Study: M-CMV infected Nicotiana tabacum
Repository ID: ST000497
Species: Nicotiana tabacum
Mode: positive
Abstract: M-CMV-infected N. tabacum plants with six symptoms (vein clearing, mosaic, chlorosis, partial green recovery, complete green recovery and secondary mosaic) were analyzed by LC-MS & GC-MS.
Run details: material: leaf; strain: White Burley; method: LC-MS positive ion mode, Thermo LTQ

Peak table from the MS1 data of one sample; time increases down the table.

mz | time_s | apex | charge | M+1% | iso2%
124.0 | 210 | 4.4e4 | - | - | -
232.1 | 210 | 3.9e4 | - | - | -
292.3 | 210 | 2.3e4 | - | - | -
671.0 | 210 | 2.1e4 | 1 | 60 | -
237.2 | 210 | 2.0e4 | - | - | -
174.1 | 210 | 1.9e4 | - | - | -
114.1 | 210 | 1.8e4 | - | - | -
286.3 | 210 | 1.7e4 | - | - | -
272.2 | 210 | 1.7e4 | - | - | -
144.1 | 210 | 1.6e4 | - | - | -
490.2 | 210 | 1.4e4 | - | - | -
543.5 | 210 | 1.4e4 | - | - | -
143.1 | 211 | 1.8e4 | - | - | -
326.2 | 211 | 7.3e4 | - | - | -
162.1 | 211 | 2.4e4 | - | - | -
331.3 | 211 | 2.1e4 | - | - | -
306.2 | 212 | 5.2e4 | - | - | -
327.2 | 212 | 4.4e4 | - | - | -
328.3 | 212 | 1.9e4 | - | - | -
322.0 | 212 | 3.1e4 | 1 | 24 | -
839.4 | 212 | 2.7e4 | - | - | -
418.1 | 212 | 2.5e4 | - | - | -
443.5 | 212 | 1.5e4 | - | - | -
395.3 | 213 | 2.0e4 | 1 | 35 | -
355.3 | 213 | 1.5e4 | - | - | -
468.2 | 213 | 5.4e4 | 1 | 35 | 21
570.2 | 213 | 4.4e4 | - | - | -
473.4 | 213 | 2.4e4 | - | - | -
821.1 | 213 | 2.2e4 | 1 | 36 | -
467.4 | 213 | 1.8e4 | - | - | -
394.4 | 213 | 1.5e4 | - | - | -
485.3 | 213 | 3.2e4 | - | - | -
98.8 | 213 | 3.0e4 | - | - | -
666.2 | 213 | 2.6e4 | - | - | -
335.3 | 213 | 2.1e4 | - | - | -
480.2 | 213 | 2.0e4 | - | - | -
851.7 | 213 | 1.9e4 | - | - | -
779.2 | 213 | 1.4e4 | 1 | 66 | -
569.6 | 214 | 7.6e4 | - | - | -
518.2 | 214 | 5.0e4 | - | - | -
285.2 | 214 | 2.4e4 | - | - | -
233.4 | 214 | 1.6e4 | - | - | -
315.3 | 214 | 5.2e4 | - | - | -
178.1 | 214 | 2.5e4 | - | - | -
292.3 | 214 | 1.8e4 | - | - | -
316.3 | 215 | 3.1e4 | - | - | -
294.2 | 215 | 2.2e4 | - | - | -
510.2 | 215 | 1.8e4 | - | - | -
504.2 | 215 | 1.5e4 | - | - | -
406.1 | 215 | 5.5e4 | - | - | -
166.1 | 215 | 5.4e4 | - | - | -
405.2 | 215 | 3.3e4 | - | - | -
240.1 | 215 | 2.7e4 | - | - | -
617.6 | 215 | 1.6e4 | - | - | -
253.5 | 215 | 1.5e4 | - | - | -
333.0 | 215 | 1.4e4 | - | - | -
612.1 | 215 | 7.0e4 | - | - | -
596.4 | 215 | 4.6e4 | - | - | -
411.4 | 215 | 3.8e4 | - | - | -
517.2 | 215 | 3.6e4 | - | - | -
416.3 | 215 | 3.4e4 | - | - | -
599.2 | 215 | 3.0e4 | 1 | 41 | -
423.4 | 215 | 2.5e4 | - | - | -
450.1 | 215 | 2.3e4 | - | - | -
541.2 | 215 | 2.1e4 | 1 | 53 | -
341.5 | 215 | 2.1e4 | - | - | -
269.3 | 215 | 2.0e4 | - | - | -
725.0 | 215 | 1.5e4 | - | - | -
661.3 | 215 | 1.4e4 | - | - | -
483.1 | 215 | 1.4e4 | - | - | -
233.1 | 216 | 7.3e4 | - | - | -
447.2 | 216 | 6.9e4 | - | - | -
375.6 | 216 | 6.1e4 | - | - | -
235.1 | 216 | 5.6e4 | - | - | -
360.0 | 216 | 4.9e4 | - | - | -
580.2 | 216 | 4.4e4 | 1 | 60 | 22
597.2 | 216 | 3.7e4 | - | - | -
417.5 | 216 | 2.9e4 | - | - | -
254.2 | 216 | 2.5e4 | - | - | -
434.0 | 216 | 2.3e4 | - | - | -
419.3 | 216 | 2.1e4 | - | - | -
477.5 | 216 | 2.1e4 | - | - | -
452.0 | 216 | 2.0e4 | - | - | -
475.6 | 216 | 2.0e4 | - | - | -
593.0 | 216 | 1.9e4 | - | - | -
540.6 | 216 | 1.8e4 | - | - | -
241.1 | 216 | 1.7e4 | - | - | -
424.3 | 216 | 1.7e4 | 1 | 34 | -
418.2 | 216 | 1.7e4 | - | - | -
870.9 | 216 | 1.6e4 | - | - | -
618.5 | 216 | 1.6e4 | 1 | 43 | -
706.9 | 216 | 1.6e4 | - | - | -
317.2 | 216 | 1.5e4 | - | - | -
399.3 | 216 | 1.4e4 | - | - | -
702.0 | 216 | 1.4e4 | - | - | -
338.1 | 216 | 1.4e4 | - | - | -
819.6 | 216 | 1.4e4 | - | - | -
982.2 | 216 | 1.3e4 | - | - | -
611.3 | 216 | 7.1e4 | - | - | -
446.1 | 216 | 6.8e4 | - | - | -
